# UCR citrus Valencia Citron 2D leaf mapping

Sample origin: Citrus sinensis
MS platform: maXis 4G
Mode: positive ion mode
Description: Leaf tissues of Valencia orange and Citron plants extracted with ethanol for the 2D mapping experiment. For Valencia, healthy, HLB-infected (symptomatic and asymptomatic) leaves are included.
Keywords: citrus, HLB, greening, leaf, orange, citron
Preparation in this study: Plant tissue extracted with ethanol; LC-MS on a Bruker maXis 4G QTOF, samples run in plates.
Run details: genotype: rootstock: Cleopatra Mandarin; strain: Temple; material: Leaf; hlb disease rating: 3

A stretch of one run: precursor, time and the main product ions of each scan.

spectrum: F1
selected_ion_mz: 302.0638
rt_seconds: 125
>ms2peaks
97.031 ... 138,
120.067 ... 83,
121.067 ... 86,
141.091 ... 68,
144.987 ... 68,
158.099 ... 68,
163.053 ... 102,
170.994 ... 76,
172.059 ... 109,
182.062 ... 83,
182.980 ... 73,
184.063 ... 89,
185.032 ... 73,
187.002 ... 83,
187.056 ... 89,
191.003 ... 70,
194.052 ... 109,
200.051 ... 83,
211.166 ... 89,
214.087 ... 107,
217.068 ... 83,
223.091 ... 156,
229.086 ... 78,
237.025 ... 143,
259.094 ... 201,
271.063 ... 102,
271.096 ... 148,
272.119 ... 94,
280.083 ... 227,
280.106 ... 260,
286.159 ... 83,
289.110 ... 1000,
290.071 ... 86,
291.040 ... 78,
299.119 ... 70,
300.113 ... 91
//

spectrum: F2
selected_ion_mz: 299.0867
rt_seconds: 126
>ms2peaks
109.029 ... 118,
119.081 ... 182,
126.023 ... 100,
128.983 ... 129,
144.982 ... 107,
158.070 ... 121,
164.975 ... 107,
165.036 ... 100,
169.018 ... 93,
171.123 ... 132,
175.045 ... 107,
175.148 ... 93,
189.003 ... 136,
193.047 ... 186,
198.084 ... 125,
202.048 ... 104,
207.129 ... 114,
217.046 ... 179,
219.000 ... 154,
223.092 ... 107,
230.094 ... 139,
231.059 ... 168,
237.028 ... 300,
240.048 ... 107,
263.127 ... 104,
267.016 ... 96,
270.060 ... 164,
279.093 ... 136,
282.986 ... 143,
288.027 ... 96,
288.097 ... 132,
289.102 ... 125,
296.776 ... 164,
297.067 ... 107,
297.148 ... 114,
299.086 ... 1000
//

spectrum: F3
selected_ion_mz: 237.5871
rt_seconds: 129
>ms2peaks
127.031 ... 287,
175.037 ... 185,
186.104 ... 295,
187.038 ... 100,
203.069 ... 1000,
204.073 ... 109,
230.094 ... 555,
231.097 ... 64
//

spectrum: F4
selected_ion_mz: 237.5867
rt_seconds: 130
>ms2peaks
127.031 ... 307,
147.044 ... 41,
175.039 ... 119,
177.053 ... 47,
185.096 ... 73,
186.103 ... 243,
187.038 ... 128,
203.068 ... 1000,
204.072 ... 127,
230.094 ... 497,
231.097 ... 59
//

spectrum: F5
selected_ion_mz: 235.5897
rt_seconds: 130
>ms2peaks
115.039 ... 51,
121.026 ... 127,
122.031 ... 73,
125.018 ... 53,
126.024 ... 78,
127.032 ... 412,
128.060 ... 42,
131.047 ... 60,
154.079 ... 42,
155.085 ... 59,
161.008 ... 44,
175.037 ... 113,
181.066 ... 77,
185.097 ... 193,
186.105 ... 271,
187.039 ... 61,
199.074 ... 61,
203.069 ... 1000,
204.073 ... 113,
211.073 ... 205,
224.100 ... 90,
227.069 ... 94,
229.085 ... 103,
230.093 ... 471
//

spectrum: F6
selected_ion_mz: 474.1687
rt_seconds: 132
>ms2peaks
121.026 ... 109,
126.021 ... 75,
127.031 ... 265,
147.041 ... 66,
153.099 ... 68,
159.028 ... 71,
171.114 ... 141,
175.038 ... 78,
175.116 ... 60,
185.097 ... 1000,
186.102 ... 255,
187.036 ... 66,
187.073 ... 97,
203.056 ... 122,
207.064 ... 77,
207.139 ... 150,
212.047 ... 58,
225.146 ... 141,
227.068 ... 64,
281.075 ... 95,
299.121 ... 80,
301.215 ... 64,
316.056 ... 66,
317.091 ... 73,
355.045 ... 62,
358.654 ... 62,
389.126 ... 73,
417.218 ... 75,
428.141 ... 71,
430.175 ... 389,
431.196 ... 80,
439.097 ... 71,
450.868 ... 68,
458.132 ... 75,
472.095 ... 78,
474.167 ... 712
//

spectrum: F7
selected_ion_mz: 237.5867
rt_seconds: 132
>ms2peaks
82.052 ... 75,
95.082 ... 132,
98.974 ... 72,
127.031 ... 364,
134.063 ... 75,
135.119 ... 69,
138.080 ... 69,
145.048 ... 126,
147.041 ... 123,
171.019 ... 126,
173.985 ... 117,
174.068 ... 75,
175.038 ... 149,
175.059 ... 95,
177.038 ... 120,
177.132 ... 86,
179.032 ... 66,
180.070 ... 89,
185.101 ... 83,
186.104 ... 178,
187.043 ... 103,
200.949 ... 83,
202.045 ... 77,
203.032 ... 80,
203.070 ... 1000,
205.044 ... 72,
205.073 ... 92,
212.966 ... 95,
213.062 ... 69,
213.922 ... 135,
219.067 ... 355,
221.999 ... 75,
228.044 ... 86,
229.091 ... 103,
230.091 ... 438,
236.044 ... 92
//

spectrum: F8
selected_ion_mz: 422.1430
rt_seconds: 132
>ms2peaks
85.027 ... 178,
127.038 ... 53,
134.059 ... 1000,
135.062 ... 164,
145.044 ... 76,
148.058 ... 67,
167.069 ... 320,
175.037 ... 52,
176.069 ... 72,
180.060 ... 49,
188.069 ... 169,
191.024 ... 49,
193.087 ... 143,
200.078 ... 55,
207.134 ... 74,
225.149 ... 270,
231.098 ... 73,
242.116 ... 66,
243.158 ... 117,
260.092 ... 850,
261.085 ... 72,
263.093 ... 195,
264.020 ... 66,
267.045 ... 56,
270.079 ... 62,
292.104 ... 56,
296.086 ... 87,
366.100 ... 66,
369.144 ... 66,
376.007 ... 58,
384.130 ... 51,
401.124 ... 52,
405.136 ... 53,
420.130 ... 126,
420.214 ... 58,
422.148 ... 234
//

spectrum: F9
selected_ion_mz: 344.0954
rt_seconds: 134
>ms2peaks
81.030 ... 78,
101.060 ... 62,
106.036 ... 62,
116.049 ... 52,
127.042 ... 86,
134.058 ... 1000,
135.060 ... 75,
158.049 ... 78,
159.090 ... 62,
163.070 ... 65,
185.160 ... 49,
186.110 ... 60,
187.044 ... 86,
194.040 ... 62,
198.989 ... 49,
204.144 ... 55,
206.005 ... 81,
231.070 ... 78,
232.091 ... 62,
246.051 ... 52,
253.138 ... 57,
255.077 ... 55,
262.081 ... 62,
263.016 ... 52,
264.170 ... 65,
265.100 ... 57,
284.031 ... 68,
289.072 ... 78,
294.119 ... 122,
300.118 ... 60,
309.026 ... 57,
313.081 ... 83,
324.114 ... 52,
327.159 ... 52,
337.076 ... 91,
342.235 ... 122
//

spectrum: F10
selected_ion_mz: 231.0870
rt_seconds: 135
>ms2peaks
85.062 ... 98,
109.046 ... 89,
109.103 ... 142,
119.102 ... 122,
127.030 ... 276,
148.088 ... 102,
149.124 ... 126,
151.072 ... 110,
157.097 ... 106,
158.984 ... 110,
159.009 ... 81,
159.040 ... 317,
159.112 ... 81,
160.046 ... 175,
163.150 ... 94,
170.068 ... 142,
174.060 ... 81,
175.033 ... 118,
176.081 ... 150,
181.155 ... 89,
186.059 ... 102,
186.100 ... 240,
187.067 ... 89,
188.076 ... 191,
194.048 ... 106,
196.992 ... 89,
200.035 ... 94,
201.074 ... 146,
203.094 ... 89,
203.186 ... 114,
214.089 ... 89,
219.024 ... 81,
222.740 ... 98,
223.063 ... 122,
227.054 ... 98,
231.090 ... 1000
//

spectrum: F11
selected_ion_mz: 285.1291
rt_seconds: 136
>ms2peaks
85.070 ... 14,
86.068 ... 11,
93.068 ... 14,
105.069 ... 13,
122.028 ... 15,
136.047 ... 16,
144.074 ... 13,
161.024 ... 13,
174.051 ... 12,
183.027 ... 17,
194.149 ... 12,
198.056 ... 20,
199.061 ... 13,
199.140 ... 12,
207.138 ... 12,
211.055 ... 12,
215.059 ... 20,
216.992 ... 11,
219.014 ... 16,
222.075 ... 11,
225.146 ... 16,
226.088 ... 12,
231.085 ... 13,
233.145 ... 12,
243.053 ... 21,
252.018 ... 14,
257.085 ... 13,
258.079 ... 22,
266.101 ... 17,
268.056 ... 15,
270.020 ... 11,
271.060 ... 21,
279.983 ... 14,
283.080 ... 14,
283.140 ... 11,
285.129 ... 1000
//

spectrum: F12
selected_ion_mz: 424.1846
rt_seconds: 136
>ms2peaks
83.050 ... 94,
85.027 ... 178,
97.028 ... 50,
125.021 ... 54,
127.035 ... 122,
134.062 ... 189,
135.043 ... 77,
159.113 ... 55,
161.126 ... 104,
169.083 ... 50,
172.002 ... 59,
177.003 ... 59,
179.139 ... 204,
185.037 ... 52,
189.125 ... 79,
197.117 ... 72,
203.177 ... 54,
207.138 ... 492,
208.141 ... 99,
219.066 ... 54,
225.148 ... 1000,
226.148 ... 144,
237.037 ... 55,
243.156 ... 384,
258.075 ... 57,
265.142 ... 65,
296.089 ... 54,
299.115 ... 144,
317.119 ... 54,
325.184 ... 54,
341.126 ... 139,
341.158 ... 90,
343.151 ... 79,
365.078 ... 55,
371.131 ... 55,
422.245 ... 95
//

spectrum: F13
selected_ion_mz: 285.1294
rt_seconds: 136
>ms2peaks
85.028 ... 26,
95.009 ... 17,
123.084 ... 14,
133.102 ... 15,
137.054 ... 14,
142.065 ... 15,
161.134 ... 34,
170.054 ... 16,
187.065 ... 25,
188.073 ... 23,
203.022 ... 14,
214.069 ... 16,
215.056 ... 39,
221.053 ... 19,
225.142 ... 16,
226.129 ... 15,
235.079 ... 17,
243.051 ... 35,
244.050 ... 29,
244.936 ... 23,
250.095 ... 15,
252.959 ... 17,
254.048 ... 18,
258.075 ... 47,
260.156 ... 20,
263.057 ... 24,
263.097 ... 28,
264.075 ... 19,
265.017 ... 26,
265.044 ... 19,
266.081 ... 30,
270.038 ... 23,
271.045 ... 16,
272.332 ... 18,
275.075 ... 16,
285.131 ... 1000
//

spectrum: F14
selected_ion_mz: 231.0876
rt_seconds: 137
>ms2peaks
105.018 ... 547,
123.080 ... 453,
125.097 ... 547,
145.061 ... 396,
145.100 ... 434,
157.058 ... 604,
158.031 ... 623,
158.065 ... 378,
158.996 ... 529,
160.082 ... 378,
161.957 ... 623,
165.053 ... 264,
166.882 ... 415,
173.010 ... 453,
173.127 ... 472,
177.032 ... 340,
188.047 ... 566,
189.031 ... 396,
195.130 ... 396,
197.066 ... 378,
201.079 ... 1000,
203.061 ... 358,
205.044 ... 245,
209.947 ... 453,
213.139 ... 340,
214.054 ... 340,
218.091 ... 509,
223.134 ... 283,
229.083 ... 208
//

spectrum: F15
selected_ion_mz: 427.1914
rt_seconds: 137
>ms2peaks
86.096 ... 53,
131.047 ... 38,
146.060 ... 38,
159.119 ... 42,
161.134 ... 36,
164.042 ... 36,
167.070 ... 39,
168.985 ... 48,
171.152 ... 37,
175.016 ... 39,
175.041 ... 41,
181.094 ... 63,
193.085 ... 41,
203.060 ... 37,
203.101 ... 38,
205.055 ... 41,
205.191 ... 36,
235.117 ... 39,
239.140 ... 36,
245.079 ... 51,
252.095 ... 39,
252.137 ... 42,
253.099 ... 41,
265.142 ... 100,
267.114 ... 95,
340.260 ... 42,
349.119 ... 37,
363.153 ... 43,
380.100 ... 55,
385.104 ... 37,
388.085 ... 66,
391.893 ... 41,
409.188 ... 39,
425.090 ... 38,
425.179 ... 85,
427.191 ... 1000
//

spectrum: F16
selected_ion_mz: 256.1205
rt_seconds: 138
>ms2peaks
74.934 ... 170,
127.031 ... 113,
133.149 ... 124,
139.030 ... 181,
140.002 ... 138,
140.037 ... 195,
166.133 ... 411,
167.084 ... 124,
170.071 ... 113,
180.080 ... 936,
181.086 ... 947,
182.094 ... 216,
185.098 ... 241,
194.095 ... 738,
195.106 ... 181,
196.110 ... 124,
199.110 ... 163,
202.026 ... 121,
212.095 ... 1000,
213.098 ... 124,
216.980 ... 117,
220.130 ... 110,
221.099 ... 110,
224.107 ... 241,
225.121 ... 379,
227.070 ... 316,
229.089 ... 266,
233.058 ... 124,
233.121 ... 149,
234.941 ... 167,
236.947 ... 110,
237.127 ... 160,
242.122 ... 270,
243.094 ... 117,
245.026 ... 128,
247.116 ... 156
//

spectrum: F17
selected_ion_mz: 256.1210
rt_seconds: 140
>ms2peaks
121.100 ... 123,
133.097 ... 64,
149.134 ... 94,
159.997 ... 61,
166.127 ... 67,
180.081 ... 178,
181.084 ... 225,
182.096 ... 111,
185.098 ... 155,
190.104 ... 61,
194.068 ... 79,
194.097 ... 278,
195.094 ... 76,
201.053 ... 94,
202.017 ... 70,
208.094 ... 61,
209.078 ... 91,
212.096 ... 1000,
224.107 ... 96,
225.020 ... 67,
225.116 ... 137,
228.051 ... 88,
229.049 ... 161,
229.086 ... 152,
230.097 ... 140,
232.078 ... 99,
233.098 ... 64,
234.042 ... 117,
236.094 ... 88,
238.109 ... 82,
241.072 ... 79,
244.057 ... 91,
245.012 ... 96,
246.109 ... 67,
247.114 ... 61,
248.063 ... 114
//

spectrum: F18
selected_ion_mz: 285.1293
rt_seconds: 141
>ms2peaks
114.996 ... 18,
115.038 ... 17,
121.026 ... 16,
128.055 ... 26,
136.051 ... 21,
158.932 ... 13,
160.042 ... 15,
160.125 ... 14,
167.027 ... 15,
171.019 ... 15,
173.033 ... 19,
177.004 ... 18,
183.038 ... 16,
188.074 ... 18,
188.103 ... 22,
193.011 ... 17,
196.076 ... 13,
200.053 ... 18,
203.027 ... 18,
216.090 ... 22,
220.008 ... 13,
220.114 ... 15,
221.031 ... 15,
222.994 ... 21,
230.010 ... 16,
231.136 ... 22,
237.005 ... 15,
240.108 ... 18,
242.127 ... 33,
247.011 ... 16,
255.060 ... 16,
258.042 ... 15,
261.062 ... 26,
264.090 ... 24,
270.148 ... 16,
285.128 ... 1000
//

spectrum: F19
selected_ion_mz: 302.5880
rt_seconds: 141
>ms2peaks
87.042 ... 108,
97.027 ... 261,
105.032 ... 658,
106.039 ... 142,
124.989 ... 108,
126.027 ... 136,
134.023 ... 136,
149.030 ... 169,
150.019 ... 122,
152.153 ... 108,
158.969 ... 200,
158.996 ... 122,
161.028 ... 139,
170.033 ... 163,
177.003 ... 268,
194.998 ... 125,
200.039 ... 190,
200.999 ... 125,
219.016 ... 349,
222.024 ... 166,
224.101 ... 400,
225.111 ... 153,
237.002 ... 173,
237.028 ... 1000,
244.943 ... 122,
255.031 ... 322,
259.092 ... 156,
261.029 ... 325,
270.055 ... 115,
279.035 ... 820,
280.062 ... 488,
281.090 ... 139,
290.084 ... 112,
298.075 ... 854,
299.082 ... 119,
301.072 ... 342
//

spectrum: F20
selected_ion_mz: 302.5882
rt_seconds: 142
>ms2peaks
85.023 ... 441,
105.034 ... 882,
112.993 ... 539,
127.039 ... 333,
134.055 ... 274,
142.995 ... 500,
146.026 ... 333,
157.079 ... 314,
160.987 ... 323,
171.001 ... 304,
173.129 ... 245,
177.007 ... 412,
201.088 ... 265,
207.019 ... 314,
207.063 ... 265,
219.015 ... 676,
220.103 ... 353,
220.134 ... 333,
237.018 ... 402,
244.135 ... 461,
247.090 ... 255,
251.069 ... 343,
259.099 ... 441,
263.067 ... 265,
275.082 ... 294,
279.043 ... 579,
281.082 ... 716,
284.853 ... 333,
285.100 ... 1000,
288.062 ... 294,
290.090 ... 284,
297.075 ... 255,
297.816 ... 323,
298.072 ... 931,
301.037 ... 520,
301.063 ... 471
//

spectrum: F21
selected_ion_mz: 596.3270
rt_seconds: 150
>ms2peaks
121.025 ... 27,
189.034 ... 26,
223.097 ... 28,
229.079 ... 42,
235.130 ... 29,
273.122 ... 28,
276.223 ... 21,
283.011 ... 44,
294.242 ... 59,
306.131 ... 23,
308.114 ... 25,
312.252 ... 85,
312.996 ... 25,
330.260 ... 162,
331.235 ... 25,
331.271 ... 74,
336.090 ... 23,
337.099 ... 37,
338.099 ... 29,
348.148 ... 21,
348.275 ... 182,
349.276 ... 30,
350.992 ... 25,
385.159 ... 22,
429.179 ... 21,
430.111 ... 21,
483.186 ... 21,
485.164 ... 22,
515.174 ... 31,
540.469 ... 23,
554.721 ... 25,
578.327 ... 55,
593.244 ... 22,
594.229 ... 26,
594.343 ... 23,
596.325 ... 1000
//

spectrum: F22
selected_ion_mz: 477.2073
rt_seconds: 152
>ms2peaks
85.026 ... 61,
97.026 ... 73,
99.079 ... 50,
115.036 ... 62,
127.036 ... 114,
133.049 ... 115,
137.107 ... 42,
145.047 ... 77,
149.094 ... 52,
165.100 ... 366,
166.103 ... 56,
183.111 ... 1000,
184.114 ... 112,
191.141 ... 80,
209.151 ... 307,
210.157 ... 50,
211.167 ... 50,
227.162 ... 109,
345.164 ... 254,
477.205 ... 369
//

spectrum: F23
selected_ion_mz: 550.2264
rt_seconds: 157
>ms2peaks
105.032 ... 193,
203.067 ... 111,
207.061 ... 48,
224.106 ... 1000,
225.113 ... 183,
242.116 ... 909,
243.122 ... 177,
337.104 ... 46,
390.111 ... 46,
404.167 ... 135,
469.173 ... 48,
511.201 ... 67,
547.243 ... 65,
548.170 ... 83
//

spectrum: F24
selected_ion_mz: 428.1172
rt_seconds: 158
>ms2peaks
85.026 ... 128,
109.028 ... 62,
109.065 ... 69,
121.065 ... 56,
127.019 ... 67,
127.041 ... 66,
129.051 ... 57,
135.042 ... 514,
145.047 ... 103,
147.021 ... 45,
159.026 ... 93,
162.135 ... 47,
162.992 ... 57,
171.081 ... 52,
180.065 ... 1000,
181.066 ... 121,
187.082 ... 54,
199.113 ... 45,
203.140 ... 45,
229.123 ... 54,
231.014 ... 62,
231.038 ... 62,
235.029 ... 57,
236.115 ... 62,
241.139 ... 56,
244.015 ... 54,
244.100 ... 47,
264.079 ... 45,
299.119 ... 98,
301.070 ... 47,
352.144 ... 59,
394.186 ... 49,
405.111 ... 57,
426.094 ... 62,
426.150 ... 165,
428.123 ... 93
//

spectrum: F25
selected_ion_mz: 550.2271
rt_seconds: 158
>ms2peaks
127.040 ... 148,
175.041 ... 185,
176.042 ... 163,
185.098 ... 182,
203.072 ... 126,
205.052 ... 157,
206.080 ... 123,
207.062 ... 357,
209.119 ... 157,
224.107 ... 637,
230.083 ... 132,
237.184 ... 120,
242.088 ... 135,
242.116 ... 1000,
243.131 ... 123,
244.084 ... 123,
248.095 ... 178,
293.171 ... 138,
337.109 ... 135,
354.100 ... 102,
355.217 ... 108,
368.195 ... 172,
387.731 ... 108,
404.165 ... 219,
426.159 ... 105,
426.188 ... 102,
465.155 ... 141,
487.233 ... 102,
511.158 ... 175,
515.158 ... 126,
525.546 ... 111,
529.159 ... 154,
547.140 ... 111,
547.219 ... 169,
548.215 ... 141,
548.575 ... 141
//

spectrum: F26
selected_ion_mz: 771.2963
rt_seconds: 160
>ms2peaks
105.033 ... 67,
110.032 ... 29,
121.064 ... 94,
127.038 ... 27,
138.090 ... 37,
163.075 ... 33,
165.054 ... 36,
177.052 ... 33,
187.071 ... 30,
219.170 ... 30,
224.105 ... 579,
225.110 ... 57,
225.146 ... 63,
234.106 ... 26,
242.117 ... 52,
249.066 ... 31,
252.086 ... 27,
299.121 ... 38,
300.139 ... 56,
321.074 ... 37,
359.150 ... 27,
366.162 ... 32,
440.135 ... 42,
476.157 ... 49,
477.144 ... 38,
494.164 ... 36,
512.168 ... 159,
513.187 ... 83,
529.152 ... 67,
530.183 ... 306,
531.182 ... 78,
548.202 ... 46,
678.142 ... 28,
723.277 ... 27,
768.279 ... 46,
771.297 ... 1000
//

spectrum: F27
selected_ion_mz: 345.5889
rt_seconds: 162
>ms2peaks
105.032 ... 1000,
106.037 ... 86,
161.024 ... 73,
199.034 ... 71,
202.128 ... 108,
204.019 ... 80,
208.979 ... 78,
216.071 ... 71,
219.015 ... 121,
221.000 ... 73,
224.105 ... 804,
225.033 ... 71,
225.077 ... 67,
225.108 ... 103,
226.981 ... 67,
228.061 ... 101,
231.018 ... 82,
237.030 ... 271,
239.044 ... 106,
242.097 ... 106,
244.998 ... 153,
261.022 ... 97,
262.995 ... 71,
266.100 ... 103,
268.998 ... 181,
278.305 ... 67,
279.013 ... 75,
279.038 ... 172,
280.059 ... 149,
287.006 ... 280,
298.073 ... 73,
323.138 ... 78,
329.021 ... 125,
335.087 ... 95,
342.136 ... 69,
343.655 ... 97
//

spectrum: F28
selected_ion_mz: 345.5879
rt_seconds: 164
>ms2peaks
94.038 ... 169,
100.072 ... 162,
105.032 ... 1000,
121.027 ... 288,
127.030 ... 213,
134.062 ... 269,
145.083 ... 269,
166.081 ... 181,
169.146 ... 181,
177.038 ... 188,
181.017 ... 312,
182.029 ... 169,
184.123 ... 162,
191.026 ... 256,
193.065 ... 175,
195.015 ... 213,
204.100 ... 244,
216.030 ... 200,
219.019 ... 281,
224.103 ... 731,
237.027 ... 375,
245.084 ... 250,
260.112 ... 156,
261.027 ... 200,
263.006 ... 181,
271.002 ... 206,
280.040 ... 213,
285.095 ... 169,
287.004 ... 525,
290.106 ... 188,
294.921 ... 156,
298.065 ... 162,
307.053 ... 162,
307.105 ... 188,
328.240 ... 169,
329.010 ... 181
//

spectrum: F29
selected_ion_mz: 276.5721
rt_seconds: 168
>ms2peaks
98.973 ... 102,
119.047 ... 119,
124.989 ... 76,
132.016 ... 69,
143.002 ... 70,
147.042 ... 106,
161.010 ... 110,
175.038 ... 500,
177.053 ... 59,
179.018 ... 146,
180.023 ... 70,
185.013 ... 84,
189.005 ... 62,
191.031 ... 51,
192.035 ... 65,
203.022 ... 227,
203.049 ... 54,
203.069 ... 85,
204.023 ... 57,
206.059 ... 104,
207.064 ... 1000,
208.065 ... 85,
213.039 ... 109,
219.011 ... 62,
221.006 ... 54,
221.031 ... 140,
222.044 ... 217,
224.042 ... 64,
231.049 ... 65,
233.035 ... 55,
234.950 ... 59,
237.033 ... 61,
255.072 ... 52,
256.057 ... 522,
263.046 ... 81,
265.062 ... 266
//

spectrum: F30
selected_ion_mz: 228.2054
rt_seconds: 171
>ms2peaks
77.006 ... 127,
119.951 ... 104,
131.044 ... 68,
147.047 ... 158,
156.130 ... 190,
159.967 ... 77,
160.988 ... 122,
161.076 ... 50,
163.936 ... 149,
167.080 ... 104,
175.037 ... 896,
176.041 ... 63,
179.088 ... 149,
183.060 ... 63,
183.115 ... 95,
183.149 ... 842,
185.045 ... 77,
186.060 ... 149,
186.081 ... 149,
186.107 ... 86,
186.953 ... 86,
187.038 ... 104,
187.071 ... 276,
189.062 ... 77,
201.048 ... 195,
203.972 ... 68,
209.969 ... 104,
214.056 ... 100,
218.040 ... 113,
220.022 ... 100,
228.203 ... 1000
//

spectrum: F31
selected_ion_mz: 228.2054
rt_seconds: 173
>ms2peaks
141.067 ... 251,
143.082 ... 138,
147.043 ... 149,
147.160 ... 113,
153.090 ... 133,
156.133 ... 185,
158.063 ... 113,
163.963 ... 154,
169.042 ... 133,
169.062 ... 128,
173.021 ... 123,
175.040 ... 815,
175.984 ... 138,
181.940 ... 87,
182.013 ... 118,
183.109 ... 133,
183.148 ... 1000,
184.146 ... 123,
185.098 ... 133,
186.049 ... 144,
186.960 ... 118,
187.044 ... 200,
187.071 ... 92,
189.054 ... 128,
195.022 ... 103,
195.105 ... 118,
204.935 ... 149,
211.078 ... 246,
213.024 ... 174,
213.057 ... 118,
214.061 ... 128,
215.070 ... 92,
222.980 ... 97,
223.029 ... 144,
228.205 ... 882
//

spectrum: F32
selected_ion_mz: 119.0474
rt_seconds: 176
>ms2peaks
90.943 ... 115,
96.977 ... 92,
96.994 ... 208,
119.047 ... 1000
//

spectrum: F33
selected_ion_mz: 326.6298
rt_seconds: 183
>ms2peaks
95.045 ... 233,
97.026 ... 297,
115.052 ... 391,
119.082 ... 243,
147.114 ... 267,
161.060 ... 208,
171.077 ... 213,
185.062 ... 193,
189.016 ... 188,
195.117 ... 381,
202.092 ... 198,
203.085 ... 614,
207.056 ... 346,
210.069 ... 287,
213.086 ... 332,
215.108 ... 198,
219.012 ... 188,
222.091 ... 381,
225.088 ... 272,
226.083 ... 361,
228.088 ... 302,
230.109 ... 282,
234.088 ... 272,
235.072 ... 277,
237.092 ... 653,
243.098 ... 520,
252.104 ... 352,
253.086 ... 292,
265.090 ... 609,
271.095 ... 282,
274.092 ... 1000,
283.101 ... 648,
285.120 ... 292,
304.117 ... 248,
307.200 ... 188,
313.114 ... 213
//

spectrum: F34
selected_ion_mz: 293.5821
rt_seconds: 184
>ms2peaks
85.027 ... 73,
95.076 ... 76,
105.032 ... 1000,
106.034 ... 76,
134.060 ... 110,
157.017 ... 300,
158.992 ... 235,
174.984 ... 80,
175.029 ... 232,
177.008 ... 122,
193.036 ... 104,
195.013 ... 162,
200.018 ... 86,
201.011 ... 131,
207.022 ... 89,
210.040 ... 76,
217.044 ... 141,
219.014 ... 180,
223.975 ... 73,
224.104 ... 816,
225.106 ... 83,
229.081 ... 86,
235.048 ... 391,
237.030 ... 138,
237.233 ... 80,
238.056 ... 86,
243.012 ... 144,
245.085 ... 208,
259.049 ... 101,
260.101 ... 83,
261.028 ... 254,
263.088 ... 101,
271.058 ... 83,
275.324 ... 141,
280.078 ... 83,
284.054 ... 220
//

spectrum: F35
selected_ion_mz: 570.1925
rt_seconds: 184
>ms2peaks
87.104 ... 16,
91.073 ... 15,
121.023 ... 15,
147.043 ... 16,
187.053 ... 14,
202.987 ... 16,
207.071 ... 18,
224.103 ... 22,
226.981 ... 15,
227.039 ... 20,
242.118 ... 26,
244.135 ... 23,
252.106 ... 16,
267.910 ... 15,
285.096 ... 23,
301.045 ... 21,
302.176 ... 21,
322.068 ... 17,
342.165 ... 15,
347.097 ... 57,
348.102 ... 22,
354.067 ... 16,
385.124 ... 19,
426.093 ... 15,
426.151 ... 24,
427.652 ... 15,
468.154 ... 15,
508.193 ... 140,
509.199 ... 24,
523.175 ... 15,
523.206 ... 15,
527.185 ... 15,
543.634 ... 15,
567.331 ... 23,
568.237 ... 33,
570.195 ... 1000
//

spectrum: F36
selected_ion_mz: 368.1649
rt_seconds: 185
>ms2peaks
107.084 ... 52,
119.083 ... 53,
121.098 ... 113,
133.102 ... 90,
134.105 ... 40,
140.068 ... 45,
145.103 ... 39,
175.042 ... 50,
195.029 ... 62,
195.110 ... 42,
197.129 ... 58,
207.063 ... 94,
211.064 ... 53,
215.059 ... 46,
225.028 ... 41,
227.149 ... 39,
229.076 ... 44,
259.045 ... 76,
259.104 ... 42,
278.128 ... 42,
291.125 ... 62,
325.074 ... 40,
328.085 ... 45,
341.156 ... 61,
350.153 ... 509,
350.653 ... 218,
351.115 ... 47,
351.143 ... 40,
351.174 ... 44,
352.156 ... 40,
359.107 ... 59,
359.160 ... 938,
359.667 ... 314,
360.676 ... 41,
366.214 ... 39,
368.167 ... 1000
//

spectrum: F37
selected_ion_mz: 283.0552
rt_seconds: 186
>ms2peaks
105.033 ... 763,
105.072 ... 51,
110.970 ... 86,
112.992 ... 53,
131.000 ... 235,
140.002 ... 64,
141.096 ... 73,
143.971 ... 83,
145.981 ... 53,
158.995 ... 398,
162.993 ... 90,
167.028 ... 57,
170.996 ... 53,
174.992 ... 81,
177.008 ... 207,
182.030 ... 62,
189.090 ... 57,
191.026 ... 132,
201.005 ... 147,
219.008 ... 62,
220.996 ... 141,
221.995 ... 51,
224.075 ... 53,
224.106 ... 996,
225.117 ... 68,
237.026 ... 94,
238.036 ... 90,
242.892 ... 79,
244.998 ... 224,
246.002 ... 112,
255.127 ... 55,
263.004 ... 250,
265.070 ... 116,
274.062 ... 215,
279.936 ... 53,
283.057 ... 1000
//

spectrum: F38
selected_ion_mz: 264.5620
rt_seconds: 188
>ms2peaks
81.061 ... 89,
98.975 ... 164,
105.032 ... 1000,
106.035 ... 202,
110.976 ... 74,
116.974 ... 80,
131.050 ... 116,
133.103 ... 110,
142.068 ... 92,
161.059 ... 110,
163.070 ... 95,
173.012 ... 95,
175.038 ... 149,
177.006 ... 173,
178.984 ... 92,
191.023 ... 167,
195.017 ... 256,
195.098 ... 92,
201.008 ... 83,
203.171 ... 86,
206.088 ... 83,
218.060 ... 107,
219.013 ... 214,
220.023 ... 80,
221.053 ... 89,
224.104 ... 598,
225.105 ... 137,
231.097 ... 77,
233.096 ... 95,
245.001 ... 345,
245.049 ... 83,
245.079 ... 199,
247.094 ... 301,
250.057 ... 110,
262.936 ... 95,
263.004 ... 488
//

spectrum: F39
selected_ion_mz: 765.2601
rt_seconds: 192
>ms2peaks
367.162 ... 64,
395.188 ... 56,
395.224 ... 45,
399.108 ... 52,
413.195 ... 46,
421.204 ... 233,
439.216 ... 189,
440.213 ... 41,
457.232 ... 88,
465.195 ... 90,
483.203 ... 246,
484.206 ... 67,
493.148 ... 73,
493.195 ... 56,
501.221 ... 132,
511.168 ... 84,
519.167 ... 45,
519.222 ... 61,
529.192 ... 46,
539.156 ... 41,
557.184 ... 41,
561.237 ... 56,
581.170 ... 103,
589.204 ... 40,
599.174 ... 70,
675.250 ... 53,
676.247 ... 72,
701.216 ... 1000,
702.220 ... 294,
703.216 ... 155,
719.227 ... 170,
742.237 ... 79,
743.257 ... 40,
762.286 ... 98
//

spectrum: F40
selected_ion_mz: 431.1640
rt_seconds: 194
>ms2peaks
183.111 ... 1000,
184.114 ... 111,
431.164 ... 140
//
